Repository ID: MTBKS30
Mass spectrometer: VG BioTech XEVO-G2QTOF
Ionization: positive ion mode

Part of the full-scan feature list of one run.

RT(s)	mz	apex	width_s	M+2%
49	1300.404	6.5e2	1	-
49	610.721	5.0e2	2	-
49	1040.517	4.5e2	1	-
49	1257.419	4.4e2	1	-
49	1298.390	4.3e2	1	-
49	694.685	4.3e2	1	-
49	1172.456	3.1e2	0	-
49	528.748	6.1e2	1	-
49	778.642	4.5e2	1	-
49	1426.316	4.4e2	1	-
49	548.733	3.7e2	1	-
49	1208.439	3.6e2	2	-
49	1382.355	5.7e2	1	-
49	1123.468	5.6e2	1	-
49	955.549	5.4e2	2	-
49	293.853	5.3e2	2	-
49	1217.440	4.3e2	2	-
49	276.871	4.2e2	2	-
49	864.595	3.6e2	1	-
49	948.564	3.4e2	1	-
49	1328.375	3.1e2	1	-
49	1385.366	4.6e2	1	-
49	1039.522	4.3e2	1	-
49	862.601	4.1e2	2	-
49	1333.367	4.0e2	1	-
49	630.698	3.9e2	1	-
49	1081.511	3.3e2	1	-
49	376.799	6.3e2	1	-
49	998.526	4.7e2	2	-
49	1088.482	4.5e2	1	-
49	1343.365	4.3e2	1	-
49	1030.533	4.3e2	1	-
49	1207.435	3.8e2	2	-
49	1386.313	3.6e2	2	-
49	1047.999	3.4e2	1	-
49	696.678	3.3e2	1	-
49	1174.479	3.3e2	1	-
49	1134.471	7.8e2	1	-
49	920.560	6.8e2	1	-
49	1302.386	6.6e2	2	-
49	1384.326	6.5e2	2	-
49	1376.355	4.3e2	2	-
49	997.533	4.1e2	1	-
49	1298.352	4.0e2	1	-
49	610.709	3.8e2	2	-
49	1090.982	3.2e2	1	-
49	956.540	3.2e2	1	-
49	1214.420	8.5e2	1	-
49	714.651	7.6e2	2	-
49	1050.517	5.9e2	1	-
49	630.679	5.7e2	1	-
49	1082.498	4.7e2	1	-
49	1250.417	4.6e2	1	-
49	1165.444	4.2e2	1	66
49	1341.375	4.1e2	2	-
49	1384.384	3.5e2	1	-
49	964.043	3.2e2	2	-
49	1467.322	3.2e2	2	-
50	210.883	8.8e2	2	-
50	1134.450	8.7e2	1	-
50	545.729	8.3e2	1	-
50	1173.437	7.9e2	1	75
50	630.689	6.9e2	2	-
50	1215.405	6.7e2	2	-
50	190.912	6.5e2	3	-
50	1342.355	5.3e2	2	-
50	946.564	4.3e2	2	-
50	1208.422	3.7e2	1	-
50	882.552	4.3e2	1	-
50	1039.512	4.3e2	1	-
50	711.662	3.6e2	1	-
50	1427.312	3.4e2	1	-
50	1173.947	3.3e2	1	-
50	1334.377	3.2e2	2	-
50	1298.375	6.6e2	1	-
50	923.551	5.5e2	1	-
50	601.781	4.8e2	0	-
50	1258.901	3.8e2	1	-
50	1344.368	3.6e2	1	-
50	1470.283	3.6e2	1	-
50	1467.299	3.5e2	2	-
50	1008.519	3.3e2	2	-
50	1299.403	5.8e2	1	-
50	1386.355	4.8e2	1	-
50	1081.490	4.7e2	1	-
50	1259.420	4.1e2	1	-
50	1172.438	3.7e2	1	-
50	1133.459	8.4e2	2	-
50	1131.444	7.8e2	1	-
50	882.569	7.8e2	2	-
50	528.763	5.8e2	1	-
50	627.701	4.3e2	1	-
50	1218.434	4.0e2	1	-
50	1382.326	4.0e2	1	-
50	694.695	4.0e2	1	-
50	444.793	6.1e2	2	-
50	1257.399	5.8e2	1	-
50	461.776	5.2e2	2	-
50	351.886	5.9e2	1	-
50	603.767	7.4e2	1	-
50	583.762	5.8e2	1	-
50	519.811	4.8e2	1	-
50	501.810	4.3e2	1	-
50	415.835	3.5e2	1	-
50	585.780	3.4e2	1	-
50	870.558	3.1e2	1	-
50	685.728	3.1e2	1	-
51	433.844	5.6e2	1	-
51	534.703	5.2e2	1	-
51	585.760	5.2e2	1	-
51	151.950	4.7e2	1	-
51	667.720	3.8e2	1	-
51	474.876	3.7e2	1	-
51	319.873	3.4e2	1	-
51	644.800	3.4e2	1	-
51	448.738	6.9e2	1	-
51	282.821	6.1e2	1	-
51	450.738	5.0e2	1	-
51	558.832	4.1e2	1	-
51	106.085	3.7e2	1	-
51	534.691	8.0e2	1	-
51	282.815	7.5e2	1	-
51	392.913	5.8e2	1	-
51	339.855	3.7e2	1	-
51	333.872	3.5e2	1	-
51	345.888	5.2e2	1	-
51	632.768	3.3e2	1	-
51	207.205	3.1e2	1	-
51	165.966	8.7e2	1	-
51	211.084	7.7e2	1	-
51	195.975	7.1e2	1	-
51	249.914	5.0e2	1	-
51	323.848	6.5e2	1	-
51	174.133	3.5e2	1	-
51	323.841	4.8e2	1	-
51	243.183	4.2e2	1	-
51	470.876	3.1e2	1	-
51	114.893	8.0e2	1	-
51	175.120	7.6e2	1	-
51	342.106	5.9e2	2	-
51	133.061	5.0e2	1	-
51	410.986	5.0e2	1	-
51	383.846	3.8e2	1	-
51	394.960	3.3e2	1	-
51	125.059	7.9e2	1	-
51	222.030	7.4e2	1	-
51	88.039	7.0e2	1	-
51	167.021	6.0e2	1	-
51	203.053	4.4e2	2	-
52	286.141	7.4e2	1	-
52	116.033	6.8e2	2	-
52	221.024	5.0e2	4	-
52	74.024	4.3e2	1	-
52	373.031	3.8e2	1	-
52	394.976	3.6e2	1	-
52	336.950	7.4e2	1	-
52	383.081	4.1e2	1	-
52	214.850	3.5e2	1	-
52	298.989	5.9e2	1	-
52	211.950	3.3e2	1	-
52	263.925	5.5e2	2	-
52	81.033	4.0e2	2	-
52	181.071	5.1e2	1	-
52	225.970	5.1e2	1	-
52	335.073	4.1e2	1	-
53	124.076	4.8e2	3	-
53	310.827	3.7e2	1	-
53	222.031	3.1e2	1	-
53	150.062	3.3e2	1	-
53	357.025	4.2e2	2	-
53	203.049	3.7e2	1	-
53	298.992	7.6e2	3	-
53	336.953	4.5e2	2	-
53	163.059	3.7e2	2	-
53	399.151	3.4e2	1	-
53	285.014	6.5e2	1	-
53	181.069	3.5e2	0	-
54	176.102	7.8e2	2	-
54	335.073	3.5e2	1	-
54	357.251	6.1e2	1	-
54	157.048	4.0e2	0	-
54	100.075	3.3e2	3	-
54	173.021	4.3e2	2	-
55	298.995	4.9e2	2	-
55	335.071	3.2e2	2	-
55	158.962	4.9e2	2	-
55	118.123	3.7e2	2	-
56	517.011	3.6e2	2	-
56	476.158	4.7e2	1	-
56	231.027	4.1e2	3	-
56	335.077	3.2e2	1	-
56	176.092	4.9e2	1	-
56	243.026	3.1e2	2	-
56	228.051	3.2e2	1	-
56	99.045	6.1e2	3	-
56	783.235	4.7e2	1	-
56	429.945	3.6e2	1	-
56	293.060	3.3e2	1	-
56	69.034	8.2e2	2	-
56	246.061	6.4e2	2	-
